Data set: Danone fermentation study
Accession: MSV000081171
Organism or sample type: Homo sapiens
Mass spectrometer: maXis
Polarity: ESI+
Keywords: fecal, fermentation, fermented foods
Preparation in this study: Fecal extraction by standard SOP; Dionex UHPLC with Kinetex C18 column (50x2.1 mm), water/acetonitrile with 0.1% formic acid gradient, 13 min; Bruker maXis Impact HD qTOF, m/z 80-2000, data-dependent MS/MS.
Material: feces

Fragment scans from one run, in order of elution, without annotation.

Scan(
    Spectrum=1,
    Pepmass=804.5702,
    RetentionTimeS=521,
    moz=np.array([621.4190, 563.3742, 505.3365, 447.2937, 355.0282, 331.2275, 302.7090, 302.2062, 291.2140, 273.1906, 244.1684, 233.1772, 215.1484, 186.1245, 175.1325, 117.0899, 99.0800, 81.0283]),
    RelativeIntensity=np.array([21, 26, 24, 17, 56, 16, 19, 23, 23, 17, 43, 27, 28, 44, 63, 100, 28, 16])
)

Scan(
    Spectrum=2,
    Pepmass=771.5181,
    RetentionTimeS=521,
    moz=np.array([771.5154, 769.6683, 769.5283, 769.0309, 768.5764, 749.5141, 749.0228, 737.4941, 563.3818, 505.3317, 337.1099, 272.1838, 260.2370, 233.1750, 186.1253, 184.0733, 175.1359, 87.0428]),
    RelativeIntensity=np.array([100, 8, 20, 25, 7, 6, 8, 5, 6, 8, 5, 5, 5, 9, 9, 10, 5, 11])
)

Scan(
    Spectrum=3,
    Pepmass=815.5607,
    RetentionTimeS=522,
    moz=np.array([815.5631, 813.5868, 813.0859, 812.5743, 795.5479, 737.4976, 727.4315, 621.4141, 563.3795, 505.3337, 447.2971, 389.2564, 355.0286, 331.2192, 273.1885, 191.0347, 175.1344, 117.0904]),
    RelativeIntensity=np.array([100, 17, 13, 2, 2, 2, 1, 2, 2, 3, 3, 2, 5, 2, 2, 2, 2, 6])
)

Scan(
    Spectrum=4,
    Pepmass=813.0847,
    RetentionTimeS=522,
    moz=np.array([813.0840, 811.1077, 810.6056, 809.4637, 679.4531, 621.4208, 563.3797, 505.3332, 447.2938, 389.2467, 355.0287, 302.2114, 244.1650, 235.0269, 233.1724, 215.1456, 175.1301, 117.0904]),
    RelativeIntensity=np.array([100, 20, 21, 19, 17, 22, 18, 16, 22, 15, 17, 10, 14, 11, 14, 13, 20, 51])
)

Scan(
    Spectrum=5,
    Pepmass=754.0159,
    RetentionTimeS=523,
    moz=np.array([754.0156, 752.4600, 752.0477, 751.5597, 750.5270, 733.9945, 733.4943, 704.4884, 447.8238, 365.1364, 338.1090, 337.1047, 233.1686, 203.1269, 175.1297, 117.0910, 87.0429, 81.0301]),
    RelativeIntensity=np.array([81, 6, 14, 30, 7, 16, 11, 6, 6, 7, 15, 100, 6, 16, 8, 9, 89, 7])
)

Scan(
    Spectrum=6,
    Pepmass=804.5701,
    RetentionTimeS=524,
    moz=np.array([621.4220, 563.3807, 505.3345, 447.2931, 331.2298, 302.2076, 291.2146, 273.1872, 244.1643, 233.1748, 215.1436, 186.1230, 175.1319, 157.1216, 117.0903, 101.0945, 99.0794, 81.0297]),
    RelativeIntensity=np.array([26, 33, 31, 39, 26, 48, 26, 81, 82, 63, 77, 66, 87, 24, 100, 34, 35, 29])
)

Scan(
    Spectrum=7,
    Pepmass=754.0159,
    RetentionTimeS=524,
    moz=np.array([754.0140, 752.0367, 751.5464, 751.4692, 750.5528, 734.4949, 733.4955, 704.4746, 338.1126, 337.1049, 316.2010, 261.1713, 229.1423, 203.1246, 200.1198, 157.1221, 87.0439, 81.0292]),
    RelativeIntensity=np.array([89, 15, 27, 6, 7, 11, 21, 6, 10, 100, 6, 9, 11, 10, 10, 9, 48, 6])
)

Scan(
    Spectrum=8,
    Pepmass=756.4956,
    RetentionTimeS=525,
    moz=np.array([756.4951, 754.5149, 754.4066, 754.0188, 753.4598, 752.5481, 733.5009, 719.4897, 341.1985, 338.1116, 337.1034, 287.1770, 229.1404, 203.1232, 175.1328, 117.0925, 87.0434, 81.0318]),
    RelativeIntensity=np.array([100, 30, 3, 34, 2, 3, 5, 3, 2, 6, 38, 4, 4, 2, 3, 3, 19, 4])
)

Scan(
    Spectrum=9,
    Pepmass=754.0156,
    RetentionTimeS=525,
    moz=np.array([754.0115, 752.0515, 751.5350, 750.5117, 734.0024, 710.5044, 389.2485, 338.1032, 337.1036, 287.1788, 284.7055, 258.1637, 203.1296, 175.1310, 157.1216, 117.0907, 87.0428, 81.0316]),
    RelativeIntensity=np.array([67, 8, 19, 8, 7, 5, 6, 7, 100, 11, 5, 6, 16, 10, 6, 12, 60, 7])
)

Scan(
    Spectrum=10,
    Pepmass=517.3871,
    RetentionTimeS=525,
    moz=np.array([517.3860, 515.3549, 235.1300, 234.1163, 233.1154, 195.1370]),
    RelativeIntensity=np.array([100, 8, 9, 5, 31, 2])
)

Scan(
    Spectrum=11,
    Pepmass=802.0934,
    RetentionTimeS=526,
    moz=np.array([737.5023, 679.4570, 621.4199, 563.3755, 505.3343, 447.2947, 389.2510, 331.2285, 302.2091, 273.1879, 244.1659, 233.1747, 215.1454, 186.1245, 175.1326, 117.0909, 115.0742, 99.0790]),
    RelativeIntensity=np.array([32, 40, 43, 50, 57, 43, 60, 28, 51, 58, 73, 38, 49, 57, 65, 100, 39, 33])
)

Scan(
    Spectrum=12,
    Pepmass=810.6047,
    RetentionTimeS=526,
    moz=np.array([810.6016, 805.0828, 804.5645, 795.5469, 737.5009, 680.4612, 679.4575, 621.4202, 563.3782, 505.3363, 447.2928, 389.2518, 331.2118, 302.2100, 273.1854, 175.1325, 157.1221, 117.0891]),
    RelativeIntensity=np.array([58, 39, 34, 43, 68, 34, 68, 95, 76, 100, 68, 64, 32, 41, 36, 70, 33, 45])
)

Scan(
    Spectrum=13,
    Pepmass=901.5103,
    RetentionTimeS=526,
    moz=np.array([901.5052, 899.6713, 899.6148, 898.6523, 897.6210, 845.4390, 817.5576, 817.0735, 816.5731, 816.0657, 815.5612, 814.5680, 636.3483, 635.3372, 459.1928, 192.2370, 87.0462, 81.0262]),
    RelativeIntensity=np.array([100, 11, 18, 9, 9, 13, 7, 27, 17, 63, 77, 9, 18, 29, 8, 7, 9, 7])
)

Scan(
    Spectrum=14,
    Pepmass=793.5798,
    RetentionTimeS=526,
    moz=np.array([407.2986, 349.2594, 320.2382, 291.2191, 262.1967, 233.1756, 204.1533, 195.1486, 175.1334, 166.1278, 157.1213, 137.1051, 117.0907, 115.0744, 108.0854, 101.0949, 99.0797, 87.0426]),
    RelativeIntensity=np.array([14, 19, 20, 55, 51, 91, 47, 17, 100, 22, 38, 25, 99, 44, 30, 27, 31, 18])
)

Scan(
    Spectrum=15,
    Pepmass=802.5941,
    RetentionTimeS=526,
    moz=np.array([737.5059, 679.4609, 621.4197, 563.3803, 505.3329, 447.2927, 389.2511, 302.2075, 273.1863, 244.1657, 233.1740, 215.1447, 186.1233, 175.1323, 157.1213, 117.0899, 101.0954, 99.0793]),
    RelativeIntensity=np.array([35, 37, 45, 49, 40, 58, 44, 58, 64, 50, 34, 47, 48, 64, 31, 100, 31, 42])
)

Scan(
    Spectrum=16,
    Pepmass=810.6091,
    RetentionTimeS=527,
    moz=np.array([810.6022, 795.5518, 737.5026, 680.4635, 679.4659, 622.4314, 621.4171, 563.3790, 505.3370, 447.2958, 389.2518, 331.2126, 302.2098, 273.1861, 244.1676, 233.1746, 175.1326, 117.0898]),
    RelativeIntensity=np.array([43, 49, 57, 39, 52, 32, 100, 97, 78, 86, 74, 29, 58, 36, 67, 35, 50, 80])
)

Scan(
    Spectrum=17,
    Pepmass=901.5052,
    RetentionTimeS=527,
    moz=np.array([901.5052, 899.9529, 899.6568, 899.6151, 898.6124, 873.5963, 817.5852, 817.0757, 816.5638, 816.0670, 815.5605, 814.5746, 771.3833, 636.3435, 635.3393, 591.3412, 101.0751, 87.0429]),
    RelativeIntensity=np.array([100, 7, 17, 21, 9, 7, 7, 22, 40, 80, 80, 6, 6, 8, 25, 6, 8, 8])
)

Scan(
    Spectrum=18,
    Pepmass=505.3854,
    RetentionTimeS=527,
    moz=np.array([505.3852, 503.4678, 503.3700, 503.2911, 503.1958, 502.4289, 467.0909, 447.6773, 411.3604, 375.1077, 365.1294, 265.1013, 232.1329, 227.0963, 205.1257, 203.1433, 176.1358, 121.0973]),
    RelativeIntensity=np.array([100, 2, 8, 8, 3, 4, 3, 2, 3, 3, 5, 3, 3, 3, 2, 3, 3, 3])
)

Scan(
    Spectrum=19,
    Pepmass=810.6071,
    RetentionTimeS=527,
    moz=np.array([810.6049, 795.5413, 737.5007, 679.4590, 621.4219, 564.3784, 563.3791, 505.3355, 447.2889, 389.2532, 302.2085, 244.1695, 233.1756, 215.1466, 175.1322, 117.0902, 99.0791, 81.0293]),
    RelativeIntensity=np.array([56, 76, 83, 72, 100, 43, 99, 98, 81, 79, 80, 69, 55, 48, 72, 83, 68, 56])
)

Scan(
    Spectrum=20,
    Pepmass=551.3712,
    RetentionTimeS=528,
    moz=np.array([551.3739, 549.4114, 549.3665, 549.2377, 549.2122, 548.2927, 535.4432, 509.3999, 505.3173, 389.2491, 365.1299, 313.1978, 299.3145, 298.3459, 291.0791, 282.2894, 265.0427, 243.1611]),
    RelativeIntensity=np.array([100, 16, 13, 5, 5, 5, 6, 5, 6, 5, 6, 6, 7, 7, 6, 6, 5, 6])
)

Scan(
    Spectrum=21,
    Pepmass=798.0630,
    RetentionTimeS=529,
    moz=np.array([798.0609, 796.5419, 795.5439, 794.5176, 777.5369, 503.3225, 291.2166, 262.1971, 233.1732, 175.1326, 157.1214, 137.1060, 117.0901, 115.0746, 108.0818, 101.0952, 99.0784, 87.0428]),
    RelativeIntensity=np.array([82, 25, 47, 32, 26, 27, 46, 28, 43, 81, 31, 26, 100, 43, 39, 50, 31, 35])
)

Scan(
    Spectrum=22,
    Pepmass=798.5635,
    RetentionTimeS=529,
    moz=np.array([798.5604, 796.5417, 795.5473, 777.5438, 745.1873, 737.5004, 621.4193, 505.3327, 365.1344, 233.1736, 204.1569, 175.1325, 157.1243, 117.0887, 115.0735, 101.0975, 99.0788, 87.0427]),
    RelativeIntensity=np.array([100, 39, 55, 33, 31, 31, 28, 45, 44, 34, 34, 73, 34, 99, 38, 32, 36, 49])
)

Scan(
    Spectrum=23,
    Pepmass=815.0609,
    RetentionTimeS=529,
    moz=np.array([815.0555, 813.0873, 812.5732, 812.0770, 737.5012, 679.4565, 653.5881, 652.5901, 634.5830, 621.4193, 563.3752, 505.3321, 447.2950, 337.1051, 273.1862, 215.1510, 175.1340, 117.0910]),
    RelativeIntensity=np.array([100, 96, 27, 18, 15, 14, 15, 27, 14, 21, 15, 19, 23, 25, 15, 17, 12, 19])
)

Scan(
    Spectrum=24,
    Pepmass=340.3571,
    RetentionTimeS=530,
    moz=np.array([340.3568, 338.3375, 338.2981, 338.1050, 303.3011, 292.0356, 226.1271, 163.0743, 145.9807, 137.1342, 128.1444, 114.0850, 105.0323, 100.0764, 95.0867, 88.0733, 83.0819]),
    RelativeIntensity=np.array([100, 11, 1, 24, 1, 1, 1, 13, 2, 1, 1, 1, 1, 1, 1, 2, 2])
)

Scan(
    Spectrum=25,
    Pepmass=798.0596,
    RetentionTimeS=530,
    moz=np.array([798.0612, 795.5354, 794.4913, 778.5276, 778.0333, 777.5466, 744.8426, 365.1300, 258.1676, 233.1772, 203.1262, 175.1305, 157.1209, 117.0883, 108.0858, 101.0960, 99.0766, 87.0417]),
    RelativeIntensity=np.array([100, 90, 43, 37, 42, 31, 44, 31, 43, 38, 31, 63, 36, 48, 31, 32, 35, 60])
)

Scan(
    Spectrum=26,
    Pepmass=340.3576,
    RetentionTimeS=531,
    moz=np.array([340.3580, 338.7369, 338.3436, 338.1090, 338.0457, 284.2885, 269.2751, 228.2308, 198.1800, 163.0740, 161.0282, 151.1120, 149.1324, 116.1099, 105.0306, 102.0900, 97.0991, 88.0745]),
    RelativeIntensity=np.array([100, 1, 4, 17, 1, 1, 1, 1, 1, 4, 1, 1, 1, 1, 1, 1, 1, 2])
)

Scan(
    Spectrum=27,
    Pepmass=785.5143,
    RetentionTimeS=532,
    moz=np.array([785.5156, 783.5394, 783.0361, 781.5463, 766.5037, 763.5026, 763.0098, 762.5083, 287.1807, 261.1671, 258.1586, 229.1372, 203.1279, 200.1234, 157.1249, 117.0889, 87.0435, 81.0319]),
    RelativeIntensity=np.array([100, 34, 40, 2, 2, 2, 4, 4, 3, 2, 4, 2, 3, 5, 2, 3, 21, 3])
)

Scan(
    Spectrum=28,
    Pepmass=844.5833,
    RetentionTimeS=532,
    moz=np.array([844.5826, 842.9440, 842.6102, 842.2302, 842.1062, 841.5862, 840.9062, 737.5054, 679.4578, 563.3807, 505.3357, 389.2516, 365.1335, 273.1813, 175.1334, 159.1380, 117.0898, 81.0297]),
    RelativeIntensity=np.array([100, 2, 19, 2, 16, 3, 2, 3, 2, 2, 3, 2, 2, 2, 3, 3, 4, 4])
)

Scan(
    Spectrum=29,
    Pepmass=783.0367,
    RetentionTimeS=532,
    moz=np.array([783.0370, 781.4863, 781.0571, 780.5564, 779.5115, 765.4946, 763.5171, 763.0135, 762.5153, 365.1371, 341.1937, 229.1432, 203.1266, 175.1319, 145.0883, 117.0898, 87.0427, 81.0324]),
    RelativeIntensity=np.array([100, 8, 27, 34, 11, 7, 8, 14, 21, 13, 8, 15, 6, 8, 7, 12, 93, 8])
)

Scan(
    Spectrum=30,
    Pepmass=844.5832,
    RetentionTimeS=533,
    moz=np.array([844.5833, 842.6038, 842.1073, 841.6187, 841.5659, 841.1025, 833.5822, 795.5479, 679.4570, 621.4141, 563.3746, 505.3360, 447.2935, 389.2668, 273.1882, 175.1329, 117.0899, 101.0960]),
    RelativeIntensity=np.array([100, 20, 21, 2, 1, 2, 2, 2, 2, 2, 1, 2, 2, 2, 1, 3, 3, 1])
)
